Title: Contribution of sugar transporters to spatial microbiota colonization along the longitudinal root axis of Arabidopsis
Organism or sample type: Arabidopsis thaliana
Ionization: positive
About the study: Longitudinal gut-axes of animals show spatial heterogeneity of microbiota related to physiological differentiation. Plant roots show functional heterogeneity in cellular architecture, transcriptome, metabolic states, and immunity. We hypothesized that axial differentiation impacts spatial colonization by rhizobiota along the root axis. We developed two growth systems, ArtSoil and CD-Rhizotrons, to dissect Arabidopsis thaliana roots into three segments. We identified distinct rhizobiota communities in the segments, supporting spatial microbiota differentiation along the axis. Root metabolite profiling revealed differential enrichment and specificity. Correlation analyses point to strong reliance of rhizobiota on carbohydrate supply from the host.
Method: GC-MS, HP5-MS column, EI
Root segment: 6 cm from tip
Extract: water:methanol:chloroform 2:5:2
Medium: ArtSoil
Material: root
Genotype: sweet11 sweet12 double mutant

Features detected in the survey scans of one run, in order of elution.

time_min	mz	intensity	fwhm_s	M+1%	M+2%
19.44	204.0	3.7e3	2	-	-
19.46	361.1	1.9e3	2	-	-
19.51	340.9	1.4e3	9	-	-
19.51	212.0	1.3e3	1	-	-
19.51	221.0	5.4e3	2	27	15
19.51	295.0	2.8e3	1	32	28
19.51	219.0	2.6e3	2	-	-
19.51	128.0	2.4e3	2	-	-
19.51	156.9	1.3e3	2	-	-
19.51	218.1	6.7e3	2	-	-
19.51	246.1	5.4e3	2	26	15
19.51	355.1	2.3e3	2	37	22
19.51	369.0	2.0e3	2	27	28
19.51	68.0	1.8e3	2	-	-
19.51	142.0	1.7e3	2	-	-
19.51	260.0	1.7e3	2	-	-
19.51	158.0	1.6e3	1	-	-
19.51	70.0	1.4e3	2	-	-
19.51	116.0	1.4e3	2	-	-
19.51	273.0	1.3e3	2	-	-
19.51	130.0	1.3e3	4	-	-
19.51	233.0	1.2e3	2	-	-
19.51	99.9	1.2e3	2	-	-
19.52	232.1	4.3e3	2	-	-
19.52	345.2	2.4e3	2	-	-
19.52	273.1	1.7e3	1	-	-
19.52	258.0	1.6e3	1	-	-
19.52	346.1	1.3e3	2	-	-
19.52	373.1	1.7e3	2	-	-
19.58	117.0	4.4e3	2	-	-
19.58	132.0	2.4e3	2	-	-
19.58	145.0	2.4e3	1	-	-
19.59	397.3	2.3e3	2	38	-
19.66	204.1	2.9e3	3	-	-
19.75	361.1	1.2e3	2	-	-
19.77	332.0	1.4e3	2	-	-
19.94	346.0	1.2e3	2	-	-
19.95	67.0	1.4e3	4	-	-
19.95	199.0	2.6e3	2	-	-
19.95	201.0	1.7e3	2	-	-
19.95	128.0	1.3e3	3	-	-
19.96	143.0	8.8e3	2	18	-
19.96	291.1	5.8e3	2	-	-
19.96	247.1	4.4e3	2	28	-
19.96	246.1	4.0e3	2	-	-
19.96	101.0	4.0e3	2	-	-
19.96	177.0	4.0e3	2	17	-
19.96	190.0	3.9e3	2	-	-
19.96	241.1	3.9e3	2	-	-
19.96	227.1	3.5e3	2	-	-
19.96	293.1	3.4e3	2	29	-
19.96	81.0	3.3e3	2	-	-
19.96	292.0	2.3e3	2	-	-
19.96	109.0	2.3e3	2	-	-
19.96	161.0	2.0e3	2	-	-
19.96	153.0	1.9e3	2	-	-
19.96	318.1	1.9e3	2	-	-
19.96	138.9	1.7e3	2	-	-
19.96	202.0	1.5e3	1	-	-
19.96	234.0	1.3e3	2	-	-
19.96	99.0	1.3e3	3	-	-
19.96	187.0	1.2e3	2	-	-
19.96	280.0	1.2e3	2	-	-
19.96	305.1	8.5e3	2	-	-
19.96	259.1	8.1e3	2	26	14
19.96	155.0	8.0e3	2	-	-
19.96	203.1	7.7e3	2	-	-
19.96	267.0	7.3e3	2	29	25
19.96	321.1	6.6e3	2	21	16
19.96	215.1	6.5e3	2	-	-
19.96	206.1	5.7e3	2	-	-
19.96	345.1	5.5e3	2	-	-
19.96	347.1	5.1e3	2	39	25
19.96	450.2	4.8e3	2	-	-
19.96	306.1	4.2e3	2	-	-
19.96	232.1	4.0e3	2	-	-
19.96	233.1	4.0e3	2	-	-
19.96	324.9	3.6e3	2	34	-
19.96	163.0	3.4e3	2	-	-
19.96	505.1	3.4e3	2	41	23
19.96	435.2	3.1e3	2	-	-
19.96	279.0	3.0e3	2	-	-
19.96	142.0	3.0e3	2	-	-
19.96	113.0	3.0e3	2	-	-
19.96	370.1	2.9e3	2	-	-
19.96	89.0	2.7e3	2	-	-
19.96	317.1	2.7e3	2	-	-
19.96	346.1	2.7e3	2	-	-
19.96	175.0	2.6e3	2	-	-
19.96	173.0	2.5e3	2	-	-
19.96	307.1	2.5e3	2	32	21
19.96	255.0	2.3e3	2	-	-
19.96	141.0	2.3e3	2	-	-
19.96	402.9	2.2e3	2	27	-
19.96	156.0	2.1e3	2	-	-
19.96	339.0	2.0e3	2	-	-
19.96	359.1	1.9e3	2	-	-
19.96	304.1	1.7e3	1	-	-
19.96	371.1	1.6e3	2	37	-
19.96	463.1	1.6e3	2	-	-
19.96	460.9	1.5e3	2	49	-
19.96	242.1	1.5e3	2	-	-
19.96	263.0	1.5e3	3	29	-
19.96	275.0	1.2e3	2	21	-
19.96	369.1	6.9e3	2	-	-
19.96	415.0	5.7e3	2	42	-
19.96	401.0	5.0e3	2	34	-
19.96	326.9	4.9e3	2	-	-
19.96	296.1	4.8e3	2	-	-
19.96	145.0	4.1e3	2	-	-
19.96	265.0	4.1e3	2	-	-
19.96	183.0	3.8e3	2	-	-
19.96	297.0	3.6e3	2	23	-
19.96	115.0	3.0e3	2	-	-
19.96	102.0	2.6e3	2	-	-
19.96	116.0	2.5e3	2	-	-
19.96	399.0	2.3e3	2	-	-
19.96	417.0	2.1e3	2	28	18
19.96	303.1	2.0e3	2	-	-
19.96	327.9	1.9e3	2	-	-
19.96	359.0	1.7e3	2	-	-
19.96	151.0	1.7e3	2	-	-
19.96	475.0	1.7e3	2	45	-
19.96	87.0	1.6e3	3	-	-
19.96	248.9	1.6e3	3	-	-
19.96	181.0	1.5e3	2	-	-
19.96	266.0	1.5e3	2	-	-
19.96	289.0	1.5e3	2	-	-
19.96	373.1	1.4e3	1	-	-
19.96	535.0	1.2e3	2	42	-
19.96	464.2	1.2e3	2	-	-
19.96	167.0	1.2e3	2	-	-
19.96	195.0	1.2e3	8	-	-
19.97	489.1	1.8e3	2	-	-
19.97	335.1	1.3e3	2	29	28
19.97	154.0	1.2e3	2	-	-
19.97	270.0	1.6e3	3	-	-
19.98	197.0	5.7e3	2	15	-
20.00	284.1	2.4e3	2	-	-
20.01	83.1	2.7e3	2	-	-
20.01	91.0	2.1e3	3	-	-
20.01	85.0	2.0e3	2	-	-
20.01	70.0	1.7e3	2	-	-
20.01	159.0	1.7e3	2	-	-
20.01	139.0	1.5e3	2	-	-
20.01	330.2	1.2e3	2	-	-
20.01	201.1	5.4e3	2	16	-
20.01	313.2	3.6e3	2	31	-
20.01	213.1	3.4e3	2	22	-
20.01	329.2	3.0e3	2	-	-
20.01	145.0	2.8e3	2	-	-
20.01	71.1	2.5e3	2	-	-
20.01	247.1	2.2e3	2	-	-
20.01	109.0	1.9e3	2	-	-
20.01	98.0	1.8e3	2	-	-
20.01	82.0	1.4e3	2	-	-
20.01	112.1	1.4e3	2	-	-
20.02	97.0	3.1e3	2	-	-
20.02	111.0	2.5e3	2	-	-
20.02	95.0	2.1e3	2	-	-
20.02	84.0	1.4e3	3	-	-
20.02	469.3	1.2e3	2	46	-
20.02	297.2	1.2e3	1	-	-
20.10	143.0	3.2e3	2	-	-
20.10	98.0	2.4e3	3	-	-
20.10	131.0	6.8e3	2	-	-
20.10	159.0	3.4e3	2	16	-
20.10	145.0	3.3e3	2	-	-
20.10	70.0	2.3e3	2	-	-
20.10	156.9	1.9e3	2	-	-
20.10	172.0	1.9e3	2	-	-
20.10	238.2	1.2e3	2	-	-
20.10	313.2	6.6e3	2	24	13
20.10	117.0	5.9e3	3	-	-
20.10	329.2	4.8e3	2	32	-
20.10	83.1	4.0e3	3	-	-
20.10	97.0	3.4e3	3	-	-
20.10	95.0	2.9e3	2	-	-
20.10	169.0	2.4e3	2	-	-
20.10	84.0	2.3e3	2	-	-
20.10	81.0	2.3e3	3	-	-
20.10	231.1	2.2e3	2	-	-
20.10	215.0	2.1e3	2	23	-
20.10	139.1	2.0e3	2	-	-
20.10	246.1	2.0e3	2	-	-
20.10	297.2	1.9e3	2	-	-
20.10	229.1	1.7e3	2	-	-
20.10	171.0	1.6e3	2	-	-
20.10	469.3	1.6e3	2	-	-
20.10	170.0	1.3e3	2	-	-
20.11	201.1	7.4e3	2	22	17
20.11	129.0	5.8e3	3	-	-
20.11	111.1	5.8e3	2	-	-
20.11	71.1	4.6e3	2	-	-
20.11	213.1	3.8e3	2	25	-
20.11	132.0	3.3e3	3	-	-
20.11	85.1	3.2e3	2	-	-
20.11	247.1	2.5e3	2	-	-
20.11	99.0	2.2e3	3	-	-
20.11	157.0	1.9e3	3	-	-
20.11	113.0	1.9e3	3	-	-
20.11	67.0	1.6e3	4	-	-
20.11	228.1	1.4e3	2	-	-
20.11	138.0	1.3e3	2	-	-
20.11	112.0	2.4e3	2	-	-
20.11	82.0	2.1e3	2	-	-
20.11	109.1	2.1e3	2	-	-
20.11	296.2	1.6e3	2	-	-
20.11	123.0	1.6e3	2	-	-
20.11	367.3	1.3e3	2	32	-
20.11	154.0	1.2e3	3	-	-
20.11	204.1	4.5e3	4	-	-
20.11	156.0	2.3e3	2	-	-
20.11	173.0	1.9e3	2	-	-
20.11	386.2	1.4e3	2	41	-
20.11	185.1	3.9e3	2	-	-
20.15	196.9	1.3e3	3	-	-
20.33	221.1	4.3e3	2	24	-
20.33	295.0	2.2e3	2	-	-
20.33	369.0	1.6e3	1	38	-
20.33	222.9	1.3e3	1	23	-
20.44	356.1	1.2e3	2	-	-
20.46	399.2	1.4e3	2	37	-
20.51	169.0	1.5e3	2	-	-
20.51	242.1	3.2e3	2	-	-
20.51	243.0	1.4e3	2	-	-
20.52	361.1	2.7e3	2	-	-
20.52	314.1	2.2e3	2	-	-
20.52	271.0	1.2e3	2	31	-
20.53	373.0	1.2e3	2	-	-
20.53	218.1	3.0e3	3	-	-
20.53	451.0	2.3e3	2	-	-
20.53	389.0	1.5e3	2	-	-
20.53	156.0	1.5e3	3	-	-
20.53	219.0	1.4e3	2	-	-
20.54	355.1	2.6e3	2	-	-
20.54	452.1	1.2e3	2	-	-
20.54	348.1	2.0e3	2	-	-
20.54	259.0	1.7e3	2	-	-
20.57	157.0	1.6e3	5	-	-
20.57	82.0	1.4e3	3	-	-
20.57	70.1	8.6e3	2	-	-
20.57	71.1	7.4e3	2	-	-
20.57	83.1	4.7e3	2	-	-
20.57	113.1	4.5e3	2	14	-
20.57	84.0	3.5e3	2	-	-
20.57	98.0	3.4e3	2	-	-
20.57	97.0	2.9e3	3	-	-
20.57	139.0	2.8e3	2	-	-
20.57	203.0	2.5e3	2	-	-
20.57	166.0	2.2e3	2	-	-
20.57	121.0	1.7e3	2	-	-
20.57	315.1	1.6e3	2	-	-
20.57	72.0	1.2e3	4	-	-
20.58	143.1	4.0e3	1	17	-
20.58	297.1	2.0e3	2	34	-
20.58	125.0	2.0e3	2	-	-
20.58	158.1	1.8e3	2	-	-
20.58	111.0	1.6e3	2	-	-
20.58	184.1	1.5e3	2	-	-
20.58	138.0	1.2e3	1	-	-
20.58	361.1	7.0e3	2	32	20
20.58	268.0	1.5e3	2	-	-
20.58	169.0	1.4e3	2	-	-
20.58	101.0	1.3e3	6	-	-
20.58	271.0	1.2e3	2	-	-
20.58	117.0	4.2e3	2	17	-
20.58	161.0	1.6e3	2	-	-
20.58	116.0	1.7e3	2	-	-
20.66	205.0	3.8e3	2	-	-
20.66	169.0	2.0e3	2	-	-
20.66	243.0	1.5e3	2	-	-
20.66	494.2	1.3e3	2	-	-
20.67	271.0	2.0e3	2	-	-
20.67	206.0	1.6e3	2	-	-
20.67	243.1	1.4e3	3	-	-
20.67	245.0	1.2e3	2	-	-
20.67	333.0	1.2e3	2	-	-
20.67	319.1	1.2e3	2	-	-
20.71	361.1	3.6e3	2	39	-
20.71	117.0	5.4e3	2	-	-
20.71	132.0	3.8e3	2	-	-
20.71	145.0	3.2e3	3	-	-
20.72	129.0	3.7e3	2	-	-
20.72	425.4	3.2e3	2	34	18
20.72	440.3	1.3e3	2	33	-
20.74	267.0	7.8e3	2	-	-
20.74	415.0	6.0e3	2	35	26
20.74	401.0	5.6e3	2	39	29
20.74	265.0	4.9e3	2	28	-
20.74	324.9	3.6e3	2	-	-
20.74	205.0	3.5e3	3	-	-
20.74	268.0	2.7e3	2	-	-
20.74	399.0	2.4e3	2	-	-
20.74	461.0	1.8e3	2	30	-
20.74	489.0	1.8e3	2	50	-
20.74	413.0	1.4e3	1	-	-
20.74	369.1	7.8e3	2	38	26
20.74	327.0	5.5e3	2	36	30
20.74	505.1	5.4e3	2	37	20
20.74	279.0	2.9e3	2	-	-
20.74	339.0	2.7e3	2	33	-
20.74	475.0	1.7e3	2	50	-
20.74	250.9	1.4e3	3	-	-
20.74	358.9	1.3e3	2	-	-
20.74	325.9	1.6e3	2	-	-
20.74	164.9	1.3e3	30	-	-
20.79	97.0	1.4e3	2	-	-
20.80	318.1	1.3e3	7	-	-
20.85	204.1	4.2e3	3	-	-
20.85	361.1	2.7e3	3	36	-
20.93	315.0	1.2e3	2	-	-
20.93	196.0	2.1e3	2	-	-
20.93	169.0	2.4e3	2	21	20
20.93	271.0	2.0e3	2	-	-
20.93	243.0	1.9e3	2	29	-
20.94	361.2	7.5e3	2	37	20
20.97	156.0	2.1e3	2	-	-
20.98	451.0	2.0e3	2	-	-
20.98	452.1	1.2e3	2	44	-
20.98	372.9	1.4e3	1	33	-
21.00	96.9	2.1e3	14	-	-
21.00	312.0	1.8e3	2	-	-
21.00	271.0	1.3e3	2	-	-
21.00	361.1	3.5e3	2	38	24
21.04	197.0	2.3e3	2	24	-
21.05	169.0	1.7e3	2	-	-
21.05	315.0	1.5e3	2	-	-
21.10	221.1	4.0e3	2	-	-
21.11	295.1	2.5e3	2	-	-
21.11	266.1	1.4e3	2	-	-
21.11	369.1	1.3e3	2	-	-
21.11	129.0	5.3e3	2	-	-
21.11	83.1	4.5e3	2	-	-
21.11	143.0	2.7e3	2	-	-
21.11	81.0	2.6e3	3	-	-
21.11	70.1	2.6e3	2	-	-
21.11	173.0	1.8e3	2	-	-
21.11	185.0	1.4e3	2	22	-
21.12	341.2	6.7e3	2	30	-
21.12	117.0	6.3e3	2	-	-
21.12	111.1	5.5e3	2	-	-
21.12	71.1	4.9e3	2	-	-
21.12	357.3	4.8e3	2	38	-
21.12	97.0	4.8e3	2	-	-
21.12	145.0	4.7e3	2	-	-
21.12	247.1	4.5e3	2	24	-
21.12	213.1	4.5e3	2	24	-
21.12	95.1	3.6e3	2	-	-
21.12	85.1	3.5e3	2	-	-
21.12	159.0	3.1e3	2	16	-
21.12	98.0	3.1e3	2	-	-
21.12	139.1	3.0e3	1	-	-
21.12	132.0	2.9e3	2	-	-
21.12	82.0	2.6e3	2	-	-
21.12	112.1	2.6e3	2	-	-
21.12	109.1	2.5e3	2	-	-
21.12	113.0	2.2e3	2	-	-
21.12	172.0	2.2e3	1	-	-
21.12	84.0	2.1e3	2	-	-
21.12	157.0	2.1e3	2	-	-
21.12	325.2	1.9e3	2	-	-
21.12	99.0	1.8e3	2	-	-
21.12	229.1	1.8e3	2	-	-
21.12	231.0	1.7e3	2	-	-
21.12	116.0	1.6e3	2	-	-
21.12	171.0	1.6e3	2	-	-
21.12	170.0	1.5e3	2	-	-
21.12	154.0	1.4e3	2	-	-
21.12	288.1	1.4e3	1	-	-
21.12	228.1	1.3e3	1	-	-
21.12	137.0	1.3e3	2	-	-
21.12	138.0	1.2e3	2	-	-
21.12	215.1	2.3e3	2	-	-
21.12	123.1	2.0e3	2	-	-
21.12	246.1	2.0e3	2	-	-
21.12	497.3	1.4e3	1	-	-
21.19	215.1	2.7e3	2	-	-
21.19	146.0	1.3e3	3	-	-
21.19	247.1	5.2e3	2	23	-
21.19	145.1	5.0e3	2	-	-
21.19	229.1	3.6e3	3	-	-
21.19	81.0	3.1e3	3	-	-
21.19	157.0	2.8e3	3	-	-
21.19	123.0	2.7e3	3	-	-
21.19	172.0	2.6e3	2	-	-
21.19	67.0	2.3e3	3	-	-
21.19	130.0	1.8e3	4	-	-
21.19	116.0	1.6e3	4	-	-
21.19	138.0	1.5e3	2	-	-
21.19	111.1	7.3e3	3	-	-
21.19	131.0	6.8e3	3	-	-
21.19	83.1	6.3e3	3	-	-
21.19	357.3	6.2e3	3	31	-
21.19	213.1	5.7e3	2	24	-
21.19	159.0	4.5e3	2	17	-
21.19	98.1	4.4e3	3	-	-
21.19	112.1	4.3e3	3	-	-
21.19	95.1	4.2e3	3	-	-
21.19	70.1	4.0e3	2	-	-
